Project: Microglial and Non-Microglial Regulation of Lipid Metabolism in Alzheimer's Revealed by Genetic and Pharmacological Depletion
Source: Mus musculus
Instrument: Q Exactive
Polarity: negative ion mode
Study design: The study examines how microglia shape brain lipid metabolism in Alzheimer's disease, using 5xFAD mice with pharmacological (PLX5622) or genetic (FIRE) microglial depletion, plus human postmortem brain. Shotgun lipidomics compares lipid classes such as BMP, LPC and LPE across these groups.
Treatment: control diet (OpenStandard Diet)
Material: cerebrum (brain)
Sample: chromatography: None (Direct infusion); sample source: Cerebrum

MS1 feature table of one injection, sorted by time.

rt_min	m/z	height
1.68	940.923	6.6e4
1.68	863.609	5.8e4
1.68	615.375	5.7e4
1.68	977.883	5.2e4
1.68	559.471	5.2e4
1.69	859.427	2.2e5
1.69	841.931	2.1e5
1.69	791.937	2.0e5
1.69	909.423	2.0e5
1.69	773.530	1.9e5
1.69	620.417	1.8e5
1.69	557.309	1.8e5
1.69	650.401	1.7e5
1.69	913.528	1.7e5
1.69	708.944	1.6e5
1.69	581.513	1.6e5
1.69	564.342	1.5e5
1.69	959.924	1.4e5
1.69	728.557	1.4e5
1.69	660.386	1.3e5
1.69	893.428	1.3e5
1.69	599.319	1.3e5
1.69	773.491	1.2e5
1.69	776.557	1.2e5
1.69	728.376	1.2e5
1.69	812.443	1.1e5
1.69	607.471	1.0e5
1.69	577.453	1.0e5
1.69	798.644	1.0e5
1.69	805.519	9.9e4
1.69	613.952	9.6e4
1.69	843.592	9.0e4
1.69	623.571	8.9e4
1.69	550.519	8.8e4
1.69	640.946	8.6e4
1.69	751.504	8.5e4
1.69	566.952	8.2e4
1.69	905.826	7.8e4
1.69	643.552	7.7e4
1.69	852.573	7.4e4
1.69	876.621	7.3e4
1.69	761.899	7.2e4
1.69	824.660	6.9e4
1.69	789.528	6.8e4
1.69	993.925	6.8e4
1.69	819.487	6.8e4
1.69	700.498	6.5e4
1.69	819.515	6.3e4
1.69	647.463	6.2e4
1.69	775.436	6.0e4
1.69	792.437	5.6e4
1.69	907.530	5.5e4
1.71	917.925	6.7e4
1.72	559.455	7.2e4
1.72	944.885	7.0e4
1.72	916.919	5.1e4
1.73	600.510	1.2e5
1.73	981.842	6.8e4
1.73	906.829	3.7e4
1.74	976.782	1.2e5
1.74	580.270	8.4e4
1.74	711.365	6.3e4
1.74	842.432	6.1e4
1.74	807.548	5.2e4
1.74	809.551	8.5e4
1.74	678.462	7.6e4
1.74	595.913	5.4e4
1.74	901.426	4.2e4
1.75	674.942	5.2e4
1.75	806.931	4.9e4
1.75	700.414	3.8e4
1.76	809.612	7.3e4
1.76	922.919	4.6e4
1.79	917.925	7.2e4
1.80	948.838	2.1e5
1.80	882.847	1.5e5
1.80	886.603	1.4e5
1.80	942.806	1.2e5
1.80	720.857	1.2e5
1.80	772.986	1.1e5
1.80	786.563	8.7e4
1.80	747.495	8.4e4
1.80	874.605	8.2e4
1.80	936.935	8.0e4
1.80	759.433	7.9e4
1.80	660.551	7.1e4
1.80	819.487	6.9e4
1.80	575.465	6.8e4
1.80	685.515	6.0e4
1.80	742.441	5.7e4
1.80	585.451	5.0e4
1.81	738.501	1.6e5
1.81	838.539	6.3e4
1.81	768.954	5.1e4
1.82	725.489	8.9e4
1.82	600.944	8.6e4
1.82	587.344	4.9e4
1.82	571.289	4.6e4
1.82	784.936	4.5e4
1.83	749.493	1.3e5
1.83	933.921	1.0e5
1.83	583.471	6.7e4
1.83	621.287	5.8e4
1.83	586.494	5.7e4
1.83	911.558	5.4e4
1.84	906.632	2.7e5
1.84	975.780	2.7e5
1.84	757.383	2.5e5
1.84	703.402	2.4e5
1.84	909.546	2.3e5
1.84	888.555	2.2e5
1.84	812.541	2.1e5
1.84	926.930	2.1e5
1.84	598.359	2.1e5
1.84	806.495	1.9e5
1.84	797.531	1.7e5
1.84	825.545	1.6e5
1.84	761.492	1.6e5
1.84	710.431	1.6e5
1.84	862.604	1.6e5
1.84	769.500	1.5e5
1.84	866.501	1.5e5
1.84	817.577	1.4e5
1.84	764.522	1.4e5
1.84	737.994	1.4e5
1.84	791.938	1.2e5
1.84	876.621	1.1e5
1.84	733.413	1.0e5
1.84	700.525	1.0e5
1.84	727.508	9.9e4
1.84	983.843	9.2e4
1.84	567.533	9.1e4
1.84	855.498	8.8e4
1.84	607.471	8.5e4
1.84	876.584	8.5e4
1.84	787.852	8.4e4
1.84	565.537	7.9e4
1.84	861.592	7.5e4
1.84	893.619	7.3e4
1.84	623.526	7.2e4
1.84	743.541	7.0e4
1.84	587.501	6.7e4
1.84	821.543	6.4e4
1.84	850.521	6.1e4
1.84	913.579	6.0e4
1.84	802.406	6.0e4
1.84	751.503	5.3e4
1.84	795.515	5.3e4
1.84	781.531	5.3e4
1.84	993.925	5.0e4
1.85	747.477	1.3e5
1.85	773.993	1.2e5
1.85	750.480	1.2e5
1.85	776.506	1.1e5
1.85	623.466	9.0e4
1.85	557.334	8.9e4
1.85	739.169	8.2e4
1.85	723.476	7.7e4
1.85	617.329	6.5e4
1.85	807.548	6.0e4
1.85	669.456	5.5e4
1.85	601.360	5.2e4
1.86	578.273	2.5e5
1.86	608.283	9.9e4
1.86	720.516	8.6e4
1.86	664.346	8.5e4
1.86	783.930	5.8e4
1.87	938.830	1.1e5
1.88	842.429	4.3e4
1.88	835.487	6.5e4
1.88	826.676	5.1e4
1.88	927.934	4.4e4
1.91	583.471	7.2e4
1.92	784.484	6.7e4
1.92	585.451	6.2e4
1.93	879.604	1.5e5
1.93	787.394	9.4e4
1.93	758.495	6.6e4
1.93	876.585	6.2e4
1.93	838.539	6.1e4
1.93	806.931	5.2e4
1.93	596.470	4.7e4
1.93	830.590	4.0e4
1.94	826.937	1.7e5
1.94	644.385	1.3e5
1.94	728.009	1.3e5
1.94	774.935	1.0e5
1.94	957.921	1.0e5
1.94	868.948	8.1e4
1.94	569.308	8.1e4
1.94	856.568	7.2e4
1.94	758.531	7.2e4
1.94	783.930	6.7e4
1.94	567.534	6.5e4
1.94	658.937	6.5e4
1.94	913.579	6.2e4
1.94	599.362	6.0e4
1.94	860.433	5.7e4
1.94	975.420	5.3e4
1.94	870.944	5.2e4
1.94	762.999	4.7e4
1.94	656.941	4.2e4
1.95	842.588	1.1e5
1.95	821.514	1.0e5
1.95	678.402	8.5e4
1.95	834.485	8.5e4
1.95	572.429	7.7e4
1.95	918.489	7.4e4
1.95	833.928	7.0e4
1.95	810.437	6.7e4
1.95	639.461	6.4e4
1.95	621.450	6.4e4
1.95	995.124	6.0e4
1.95	719.398	5.7e4
1.95	976.925	4.7e4
1.95	867.929	7.4e4
1.95	620.919	6.5e4
1.97	834.568	1.8e5
1.97	905.826	1.1e5
1.97	678.464	9.1e4
1.97	957.786	8.8e4
1.97	586.495	8.6e4
1.97	861.593	5.8e4
1.97	740.008	5.8e4
1.97	691.526	5.6e4
1.98	891.641	1.7e5
1.98	750.498	1.5e5
1.98	726.499	1.2e5
1.98	765.525	7.3e4
1.98	893.618	7.2e4
1.98	943.802	6.9e4
1.98	651.405	5.3e4
1.98	594.289	4.7e4
1.99	585.487	6.0e4
1.99	623.526	5.4e4
1.99	795.515	5.3e4
1.99	675.399	4.9e4
2.00	809.572	5.5e4
2.00	825.452	4.7e4
2.00	584.354	3.9e4
2.00	669.456	3.2e4
2.01	613.301	4.5e4
2.02	879.498	1.7e5
2.02	739.001	1.4e5
2.02	850.548	1.0e5
2.02	760.484	1.0e5
2.02	979.130	8.3e4
2.02	808.664	7.8e4
2.02	758.387	7.4e4
2.02	785.551	6.6e4
2.02	685.515	6.3e4
2.02	615.376	5.9e4
2.02	617.329	5.7e4
2.02	790.479	5.6e4
2.02	907.531	5.4e4
2.02	662.339	4.9e4
2.02	796.445	4.6e4
2.02	840.932	4.5e4
2.02	751.503	5.8e4
2.03	809.431	8.3e4
2.03	550.518	7.2e4
2.03	838.540	6.8e4
2.03	734.939	6.6e4
2.03	863.608	6.2e4
2.03	889.481	6.0e4
2.03	759.254	5.5e4
2.03	728.903	4.5e4
2.04	578.273	2.0e5
2.04	820.511	1.5e5
2.04	724.498	9.6e4
2.04	723.978	9.0e4
2.04	568.438	8.5e4
2.04	627.451	6.7e4
2.04	911.559	6.6e4
2.04	870.944	6.1e4
2.04	850.521	5.9e4
2.04	976.925	5.4e4
2.04	934.940	5.0e4
2.05	751.001	1.3e5
2.05	993.422	7.6e4
2.05	577.261	6.4e4
2.05	981.842	5.9e4
2.09	789.528	3.8e4
2.10	617.355	6.2e4
2.10	626.444	5.4e4
2.10	852.574	3.9e4
2.11	675.940	2.7e5
2.11	858.925	2.6e5
2.11	709.942	2.5e5
2.11	925.923	2.4e5
2.11	632.328	2.3e5
2.11	688.390	2.0e5
2.11	674.483	1.9e5
2.11	887.845	1.7e5
2.11	808.929	1.6e5
2.11	674.396	1.3e5
2.11	641.946	1.2e5
2.11	560.453	1.2e5
2.11	826.938	1.2e5
2.11	658.949	9.4e4
2.11	767.936	8.5e4
2.11	763.000	7.0e4
2.11	780.948	6.2e4
2.11	825.453	6.0e4
2.11	584.416	5.9e4
2.11	600.945	5.1e4
2.11	845.608	4.0e4
2.11	784.511	3.6e4
2.12	594.288	4.5e4
2.14	834.567	6.9e4
2.16	917.486	1.5e5
2.16	634.946	1.0e5
2.16	909.927	7.8e4
2.16	729.561	7.7e4
2.16	652.137	7.2e4
2.16	880.569	6.2e4
2.17	564.534	2.0e5
2.17	913.528	1.6e5
2.17	809.935	1.4e5
2.17	724.498	1.1e5
2.17	564.278	1.0e5
2.17	772.483	9.0e4
2.17	974.917	8.9e4
2.17	943.425	8.2e4
2.17	817.932	7.6e4
2.17	992.417	7.1e4
2.18	725.936	2.7e5
2.18	975.919	2.7e5
2.18	943.538	2.6e5
2.18	702.513	2.3e5
2.18	948.838	2.3e5
2.18	626.949	2.0e5
2.18	861.231	1.8e5
2.18	801.402	1.7e5
2.18	721.335	1.5e5
2.18	591.476	1.5e5
2.18	997.825	1.4e5
2.18	742.537	1.2e5
2.18	610.449	1.2e5
2.18	782.432	1.2e5
2.18	667.942	1.2e5
2.18	743.439	1.1e5
2.18	727.545	1.1e5
2.18	793.435	1.1e5
2.18	812.442	1.1e5
2.18	974.552	1.1e5
2.18	995.124	9.5e4
2.18	680.954	9.2e4
2.18	562.518	8.6e4
2.18	569.308	8.4e4
2.18	730.546	8.3e4
2.18	867.929	8.0e4
2.18	819.486	7.8e4
2.18	577.453	7.7e4
2.18	809.572	7.5e4
2.18	599.362	7.3e4
2.18	623.466	7.1e4
2.18	585.310	7.0e4
2.18	639.460	7.0e4
2.18	795.571	6.6e4
2.18	589.460	6.6e4
2.18	655.419	6.4e4
2.18	580.337	6.2e4
2.18	559.471	6.2e4
2.18	730.458	6.1e4
2.18	880.510	5.9e4
2.18	651.405	5.7e4
2.18	613.301	5.6e4
2.18	700.415	5.3e4
2.18	861.591	5.1e4
2.18	787.566	5.0e4
2.18	718.402	5.0e4
2.18	685.515	4.7e4
2.19	925.923	2.3e5
2.19	950.920	1.2e5
2.19	624.952	1.0e5
2.19	553.278	8.7e4
2.19	593.492	6.6e4
2.19	957.920	5.4e4
2.19	758.495	4.4e4
2.20	723.495	2.6e5
2.20	908.922	2.2e5
2.20	772.526	2.0e5
2.20	806.495	1.9e5
2.20	808.547	1.8e5
2.20	804.515	1.6e5
2.20	886.604	1.6e5
2.20	718.464	1.5e5
2.20	905.619	1.5e5
2.20	703.192	1.5e5
2.20	876.428	1.4e5
2.20	972.832	1.2e5
2.20	739.379	1.1e5
2.20	655.549	1.1e5
2.20	735.978	1.1e5
2.20	760.484	1.0e5
2.20	983.810	9.6e4
2.20	679.358	8.8e4
2.20	863.609	8.3e4
2.20	821.544	7.8e4
